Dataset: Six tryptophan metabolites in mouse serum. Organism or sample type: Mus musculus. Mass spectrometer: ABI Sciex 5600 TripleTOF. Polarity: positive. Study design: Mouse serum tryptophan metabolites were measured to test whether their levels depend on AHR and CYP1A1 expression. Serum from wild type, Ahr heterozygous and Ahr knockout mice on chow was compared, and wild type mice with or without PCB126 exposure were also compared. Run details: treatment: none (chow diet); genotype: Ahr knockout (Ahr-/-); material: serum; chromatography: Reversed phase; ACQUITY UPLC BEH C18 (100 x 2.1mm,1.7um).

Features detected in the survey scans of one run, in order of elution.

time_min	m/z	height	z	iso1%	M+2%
12.78	441.2976	4.8e2	-	-	-
12.78	223.1688	4.0e2	-	-	-
12.78	409.3086	3.3e2	-	-	-
12.78	603.2913	3.0e2	-	-	-
12.82	465.2851	8.3e2	1	41	-
12.82	383.2401	7.3e2	-	-	-
12.82	433.3295	6.4e2	-	-	-
12.82	431.3158	5.8e2	-	-	-
12.82	307.2626	5.6e2	-	-	-
12.82	413.3055	4.9e2	-	-	-
12.82	449.3241	3.4e2	-	-	-
12.82	399.3223	3.1e2	-	-	-
12.82	886.5145	3.1e2	-	-	-
12.82	217.1053	2.6e2	-	-	-
12.82	392.2261	2.0e2	-	-	-
12.86	586.3499	9.5e2	-	-	-
12.86	522.2852	7.7e2	-	-	-
12.86	350.2538	4.3e2	-	-	-
12.91	267.1572	1.3e3	-	-	-
12.91	469.3291	1.2e3	-	-	-
12.91	447.3074	5.6e2	-	-	-
12.91	257.1745	4.2e2	-	-	-
12.91	373.1523	3.3e2	-	-	-
12.95	497.2881	1.2e3	-	-	-
12.95	466.2856	4.3e2	-	-	-
12.95	321.2023	2.5e2	-	-	-
12.95	171.1003	2.0e2	-	-	-
12.95	725.4549	1.8e2	-	-	-
12.99	384.3097	5.8e2	-	-	-
12.99	490.2910	5.8e2	-	-	-
12.99	265.1795	5.4e2	-	-	-
12.99	555.2933	5.3e2	-	-	-
12.99	309.2038	3.6e2	-	-	-
13.04	267.1955	1.3e3	-	-	-
13.04	307.1879	1.2e3	-	-	-
13.04	525.2665	1.0e3	-	-	-
13.04	465.2442	9.4e2	-	-	-
13.08	495.3111	1.3e3	-	-	-
13.08	443.3167	9.7e2	-	-	-
13.12	588.3633	1.4e3	-	-	-
13.12	443.3432	1.1e3	-	-	-
13.12	209.1168	7.5e2	-	-	-
13.12	504.3380	4.6e2	-	-	-
13.12	788.5381	4.3e2	-	-	-
13.17	409.2569	7.9e2	-	-	-
13.21	325.1976	9.7e2	-	-	-
13.21	436.3404	8.0e2	-	-	-
13.21	817.5609	4.6e2	-	-	-
13.21	69.9933	2.9e2	-	-	-
13.25	822.5679	1.1e3	-	-	-
13.25	829.0547	9.3e2	-	-	-
13.25	471.3030	5.9e2	-	-	-
13.25	695.4534	5.7e2	-	-	-
13.30	417.2861	6.8e2	-	-	-
13.30	435.3048	4.9e2	-	-	-
13.30	239.1635	4.4e2	-	-	-
13.34	455.3147	9.7e2	-	-	-
13.34	755.5299	5.4e2	-	-	-
13.34	98.9609	4.3e2	-	-	-
13.38	835.5275	9.1e2	-	-	-
13.38	317.2090	8.5e2	-	-	-
13.38	293.2100	7.7e2	-	-	-
13.38	834.5149	6.8e2	-	-	-
13.38	386.1681	6.8e2	-	-	-
13.43	619.4077	8.7e2	-	-	-
13.43	868.5251	7.0e2	-	-	-
13.43	337.2006	6.3e2	-	-	-
13.47	800.5763	7.6e2	-	-	-
13.47	430.2477	7.0e2	-	-	-
13.47	818.0582	6.4e2	-	-	-
13.47	797.5181	6.1e2	-	-	-
13.51	409.3132	1.1e3	-	-	-
13.51	816.5596	7.9e2	-	-	-
13.51	820.5377	5.1e2	-	-	-
13.56	838.6298	1.4e3	-	-	-
13.56	570.3501	1.2e3	-	-	-
13.56	385.1666	1.2e3	-	-	-
13.56	740.4331	1.1e3	-	-	-
13.56	430.3744	9.5e2	-	-	-
13.56	124.9640	8.7e2	-	-	-
13.56	779.5399	8.4e2	-	-	-
13.56	480.3066	6.3e2	-	-	-
13.60	398.8416	1.3e3	-	-	-
13.60	952.5325	1.1e3	-	-	-
13.60	731.6048	1.0e3	-	-	-
13.60	637.3898	9.6e2	-	-	-
13.60	834.5273	9.4e2	2	116	-
13.60	766.5396	8.7e2	-	-	-
13.60	896.5407	8.3e2	-	-	-
13.60	892.5882	7.7e2	-	-	-
13.60	430.7481	6.7e2	-	-	-
13.60	126.9619	6.2e2	-	-	-
13.64	701.5602	1.2e3	-	-	-
13.64	812.5433	1.2e3	-	-	-
13.64	744.5519	1.1e3	-	-	-
13.64	725.5512	1.0e3	-	-	-
13.64	846.5341	9.5e2	-	-	-
13.64	407.8463	8.1e2	-	-	-
13.64	356.2929	5.9e2	-	-	-
13.69	729.5877	1.3e3	-	-	-
13.69	604.4367	1.1e3	-	-	-
13.69	679.4048	9.0e2	-	-	-
13.69	802.5254	8.0e2	-	-	-
13.73	836.5385	1.4e3	-	-	-
13.73	835.5945	1.4e3	-	-	-
13.73	433.2504	1.4e3	-	-	-
13.73	879.5666	1.3e3	-	-	-
13.73	650.4005	9.9e2	-	-	-
13.77	822.5547	1.4e3	-	-	-
13.81	734.5588	1.4e3	-	-	-
13.81	791.6256	1.1e3	-	-	-
13.81	769.5597	1.1e3	-	-	-
13.86	673.4458	7.2e2	-	-	-
13.90	894.5895	1.2e3	-	-	-
13.94	910.6683	1.1e3	-	-	-
13.99	894.6127	1.1e3	-	-	-
14.03	705.4122	1.4e3	-	-	-
14.07	771.5722	8.4e2	-	-	-
14.12	793.5523	1.3e3	-	-	-
14.12	407.8493	7.0e2	-	-	-
14.16	560.8800	1.2e3	-	-	-
14.16	818.5862	1.1e3	-	-	-
14.16	788.6731	8.9e2	-	-	-
14.16	184.0732	7.4e2	-	-	-
14.20	825.5501	1.4e3	-	-	-
14.20	786.4890	1.4e3	-	-	-
14.20	879.5711	1.2e3	-	-	-
14.20	814.5425	1.2e3	-	-	-
14.20	656.4439	1.1e3	-	-	-
14.20	792.5451	1.0e3	-	-	-
14.20	816.6887	1.0e3	-	-	-
14.20	847.5481	9.2e2	-	-	-
14.20	445.3676	8.9e2	-	-	-
14.20	935.5311	8.6e2	-	-	-
14.25	856.5730	1.4e3	-	-	-
14.25	766.5366	1.4e3	-	-	-
14.25	716.4508	1.2e3	-	-	-
14.25	740.5235	8.8e2	-	-	-
14.33	870.5455	1.1e3	-	-	-
14.33	836.6141	1.0e3	-	-	-
14.33	678.4259	7.0e2	-	-	-
14.46	680.9267	1.3e3	-	-	-
14.46	816.6400	1.0e3	-	-	-
14.46	632.3985	7.3e2	-	-	-
14.51	813.5558	1.2e3	-	-	-
14.51	399.3431	9.3e2	-	-	-
14.59	566.4177	5.7e2	-	-	-
14.68	662.9449	5.6e2	-	-	-
14.72	319.1595	1.4e3	-	-	-
14.72	420.2498	1.2e3	-	-	-
14.72	693.9161	9.6e2	2	60	-
14.72	728.5643	7.9e2	-	-	-
14.72	909.6607	5.5e2	-	-	-
14.76	664.4180	1.3e3	-	-	-
14.76	381.2491	1.1e3	-	-	-
14.76	730.5777	1.1e3	-	-	-
14.76	431.7471	1.0e3	-	-	-
14.76	549.3646	8.8e2	-	-	-
14.76	432.7487	7.4e2	-	-	-
14.76	876.5134	5.2e2	-	-	-
14.81	333.2792	1.4e3	-	-	-
14.81	678.4345	1.1e3	-	-	-
14.81	608.3895	9.5e2	-	-	-
14.81	630.4477	8.3e2	-	-	-
14.81	890.7561	6.4e2	-	-	-
14.81	380.7524	5.4e2	-	-	-
14.85	716.4524	1.2e3	-	-	-
14.85	502.4967	1.1e3	-	-	-
14.85	787.5134	9.7e2	-	-	-
14.85	872.5424	5.7e2	-	-	-
14.85	435.8063	3.2e2	-	-	-
14.89	711.2695	9.9e2	-	-	-
14.89	796.5425	9.2e2	-	-	-
14.89	768.5886	8.6e2	-	-	-
14.89	731.5371	6.8e2	-	-	-
14.89	329.7723	6.0e2	-	-	-
14.89	597.4101	5.6e2	-	-	-
14.94	380.2506	1.3e3	-	-	-
14.94	420.7478	7.8e2	-	-	-
14.94	856.5616	7.4e2	-	-	-
14.94	402.2646	7.4e2	-	-	-
14.94	742.5691	6.5e2	-	-	-
14.94	851.5814	5.7e2	-	-	-
14.94	391.2840	5.4e2	-	-	-
14.94	436.3057	5.2e2	-	-	-
14.98	421.2410	6.6e2	-	-	-
14.98	690.4363	5.0e2	-	-	-
14.98	722.5085	4.7e2	-	-	-
14.98	418.7420	4.7e2	-	-	-
14.98	924.5135	4.7e2	-	-	-
15.02	599.3905	9.5e2	-	-	-
15.02	771.5314	8.3e2	-	-	-
15.02	402.7692	6.3e2	-	-	-
15.02	811.0236	5.8e2	-	-	-
15.02	836.5343	5.7e2	-	-	-
15.07	534.3444	1.2e3	-	-	-
15.07	773.5479	8.6e2	-	-	-
15.07	344.7904	6.5e2	-	-	-
15.07	910.5361	6.3e2	-	-	-
15.07	482.3216	5.2e2	-	-	-
15.07	433.2495	4.1e2	-	-	-
15.07	319.2258	3.4e2	-	-	-
15.11	397.3827	1.0e3	-	-	-
15.11	788.5552	8.5e2	-	-	-
15.11	662.4342	7.2e2	-	-	-
15.11	821.5300	7.0e2	-	-	-
15.11	817.5542	6.9e2	-	-	-
15.15	813.5441	9.7e2	-	-	-
15.15	903.5473	9.5e2	-	-	-
15.15	443.3355	7.8e2	-	-	-
15.15	860.6043	5.8e2	-	-	-
15.20	622.4042	1.1e3	-	-	-
15.20	814.8026	1.1e3	-	-	-
15.20	184.0728	1.0e3	-	-	-
15.20	840.6398	7.6e2	-	-	-
15.20	906.5675	7.4e2	-	-	-
15.20	826.5738	6.9e2	-	-	-
15.20	663.4382	5.6e2	-	-	-
15.20	718.4622	5.3e2	-	-	-
15.20	650.9260	5.0e2	-	-	-
15.24	878.5393	1.4e3	1	59	-
15.24	767.5733	1.3e3	-	-	-
15.24	824.5668	1.2e3	-	-	-
15.24	814.5571	1.2e3	-	-	-
15.24	213.1841	1.1e3	-	-	-
15.24	862.5070	1.1e3	-	-	-
15.24	384.2042	9.9e2	-	-	-
15.24	171.1370	8.2e2	-	-	-
15.24	840.5638	7.5e2	-	-	-
15.24	735.5577	6.9e2	-	-	-
15.24	744.5473	5.9e2	-	-	-
15.24	730.5712	4.6e2	-	-	-
15.28	687.5495	1.3e3	-	-	-
15.28	617.5130	1.2e3	-	-	-
15.28	676.4499	1.0e3	-	-	-
15.28	886.5398	9.9e2	-	-	-
15.28	199.1679	9.8e2	-	-	-
15.28	324.2891	8.1e2	-	-	-
15.28	354.1819	8.0e2	-	-	-
15.28	803.9966	6.6e2	-	-	-
15.28	634.4099	6.4e2	-	-	-
15.28	185.1528	6.1e2	-	-	-
15.28	729.5852	5.8e2	-	-	-
15.28	892.5892	5.1e2	-	-	-
15.28	844.5880	5.0e2	-	-	-
15.28	810.0327	4.2e2	-	-	-
15.33	864.5571	1.3e3	-	-	-
15.33	812.7723	1.2e3	-	-	-
15.33	776.5646	1.1e3	-	-	-
15.33	874.5734	1.0e3	-	-	-
15.33	962.5627	1.0e3	-	-	-
15.33	888.5625	9.8e2	-	-	-
15.33	817.5699	8.0e2	-	-	-
15.33	826.4790	7.2e2	-	-	-
15.33	771.6155	6.7e2	-	-	-
15.33	381.3508	6.2e2	-	-	-
15.33	410.2567	6.2e2	-	-	-
15.37	781.0814	1.3e3	-	-	-
15.37	845.5391	1.2e3	-	-	-
15.37	795.5747	1.2e3	-	-	-
15.37	599.5004	1.2e3	-	-	-
15.37	793.5865	1.2e3	-	-	-
15.37	746.4609	1.1e3	-	-	-
15.37	844.5387	1.0e3	-	-	-
15.37	787.5902	9.5e2	-	-	-
15.37	838.5517	9.5e2	-	-	-
15.37	769.5881	8.6e2	-	-	-
15.37	423.2612	7.8e2	-	-	-
15.37	856.5708	7.4e2	-	-	-
15.37	685.4316	6.8e2	-	-	-
15.37	519.3239	6.7e2	-	-	-
15.37	385.8325	6.4e2	-	-	-
15.37	652.4217	5.9e2	-	-	-
15.37	228.1958	5.2e2	-	-	-
15.41	816.6354	1.3e3	-	-	-
15.41	820.5222	1.1e3	-	-	-
15.41	905.4784	1.0e3	-	-	-
15.41	800.5680	9.4e2	-	-	-
15.41	399.3431	9.4e2	-	-	-
15.41	823.0321	8.3e2	-	-	-
15.41	904.5489	6.4e2	-	-	-
15.41	772.6165	6.4e2	-	-	-
15.41	888.6397	6.4e2	-	-	-
15.41	869.5348	6.3e2	-	-	-
15.41	858.5766	4.8e2	-	-	-
15.41	98.9602	4.4e2	-	-	-
15.45	787.6068	1.3e3	-	-	-
15.50	836.6660	1.2e3	-	-	-
15.50	872.5389	1.1e3	-	-	-
15.50	720.5721	1.1e3	-	-	-
15.50	788.6702	1.1e3	-	-	-
15.50	83.9964	9.7e2	-	-	-
15.50	730.5365	9.1e2	-	-	-
15.50	706.4625	6.6e2	-	-	-
15.54	675.4523	1.2e3	-	-	-
15.54	816.5814	1.2e3	-	-	-
15.54	786.4964	1.0e3	-	-	-
15.54	740.5242	9.1e2	-	-	-
15.58	848.5589	1.2e3	-	-	-
15.58	868.5396	1.1e3	-	-	-
15.58	808.6387	9.3e2	-	-	-
15.58	435.3063	9.2e2	-	-	-
15.58	870.5392	9.1e2	-	-	-
15.58	701.5550	5.4e2	-	-	-
15.63	876.5237	9.0e2	-	-	-
15.63	634.4807	9.0e2	-	-	-
15.63	806.0508	8.9e2	-	-	-
15.63	422.7610	7.7e2	-	-	-
15.63	419.2402	7.7e2	-	-	-
15.63	764.6076	7.5e2	-	-	-
15.63	896.5530	6.8e2	-	-	-
15.63	839.5544	6.6e2	-	-	-
15.63	363.1604	5.7e2	-	-	-
15.63	650.4395	5.1e2	-	-	-
15.63	841.5668	5.1e2	-	-	-
15.67	570.2814	1.2e3	-	-	-
15.67	768.5434	1.1e3	-	-	-
15.67	740.5509	9.5e2	-	-	-
15.67	809.5214	7.3e2	-	-	-
15.71	861.4891	9.5e2	-	-	-
15.71	904.4683	8.1e2	-	-	-
15.71	310.3097	7.4e2	-	-	-
15.71	801.0300	6.3e2	-	-	-
15.71	797.5438	5.6e2	-	-	-
15.76	813.5497	1.2e3	-	-	-
15.76	479.3328	1.1e3	-	-	-
15.76	800.5431	8.0e2	-	-	-
15.76	930.5610	6.8e2	-	-	-
15.76	771.6069	6.4e2	-	-	-
15.76	401.2693	4.9e2	-	-	-
15.80	805.0532	1.3e3	-	-	-
15.80	864.5587	1.2e3	-	-	-
15.80	886.5296	9.9e2	-	-	-
15.80	704.4486	9.6e2	-	-	-
15.80	817.5836	9.5e2	-	-	-
15.80	846.5382	8.8e2	-	-	-
15.80	755.5318	8.5e2	-	-	-
15.80	848.6459	7.5e2	-	-	-
15.80	878.5322	6.9e2	-	-	-
15.84	839.6317	1.2e3	-	-	-
15.84	418.7405	1.1e3	-	-	-
15.84	309.1323	1.0e3	-	-	-
15.84	402.7729	9.0e2	-	-	-
15.89	585.2683	6.8e2	-	-	-
15.89	853.5495	6.1e2	-	-	-
15.97	870.5513	8.6e2	-	-	-
16.02	767.5672	1.0e3	-	-	-
16.06	796.5494	1.3e3	-	-	-
16.10	343.7885	1.2e3	-	-	-
16.10	419.2435	1.1e3	-	-	-
16.10	126.9605	5.8e2	-	-	-
16.15	878.5454	1.2e3	-	-	-
16.15	840.5705	7.8e2	-	-	-
16.15	126.9582	7.3e2	-	-	-
16.15	885.4969	6.2e2	-	-	-
16.15	184.0712	5.9e2	-	-	-
16.15	84.9939	4.7e2	-	-	-
16.15	60.0439	4.1e2	-	-	-
16.19	429.3178	1.1e3	-	-	-
16.19	809.5212	9.9e2	-	-	-
16.19	363.1635	8.9e2	-	-	-
16.19	764.5575	8.2e2	-	-	-
16.19	213.1082	6.9e2	-	-	-
16.19	431.7477	6.6e2	-	-	-
16.19	745.4776	6.1e2	-	-	-
16.23	878.5320	1.2e3	-	-	-
16.23	822.5994	1.2e3	-	-	-
16.23	359.1525	1.2e3	-	-	-
16.23	826.5795	1.1e3	-	-	-
16.23	397.1822	9.0e2	-	-	-
16.23	309.1290	8.7e2	-	-	-
16.23	522.3535	6.8e2	-	-	-
16.23	687.5524	5.9e2	-	-	-
16.23	339.1824	5.0e2	-	-	-
16.27	853.5605	1.4e3	-	-	-
16.27	734.5603	1.2e3	-	-	-
16.27	363.1598	1.2e3	-	-	-
16.27	776.5704	9.2e2	-	-	-
16.27	746.5523	8.7e2	-	-	-
16.27	930.5697	5.7e2	-	-	-
16.27	834.5271	4.5e2	-	-	-
16.32	813.5295	1.3e3	-	-	-
16.32	819.5622	1.1e3	-	-	-
16.32	804.0431	1.0e3	-	-	-
16.32	769.5945	1.0e3	-	-	-
16.32	890.5713	8.7e2	-	-	-
16.32	408.3530	8.7e2	-	-	-
16.32	727.5660	8.2e2	-	-	-
16.32	436.3050	7.2e2	-	-	-
16.32	823.0273	6.9e2	-	-	-
16.32	476.3082	4.9e2	-	-	-
16.36	794.0594	1.2e3	-	-	-
16.36	879.5361	1.2e3	-	-	-
16.36	319.1611	9.2e2	-	-	-
16.36	622.4151	7.0e2	-	-	-
16.36	228.1957	6.1e2	-	-	-
16.40	814.5617	1.4e3	-	-	-
16.40	826.6019	1.3e3	-	-	-
16.40	824.5644	1.3e3	-	-	-
16.40	385.3345	1.2e3	2	45	-
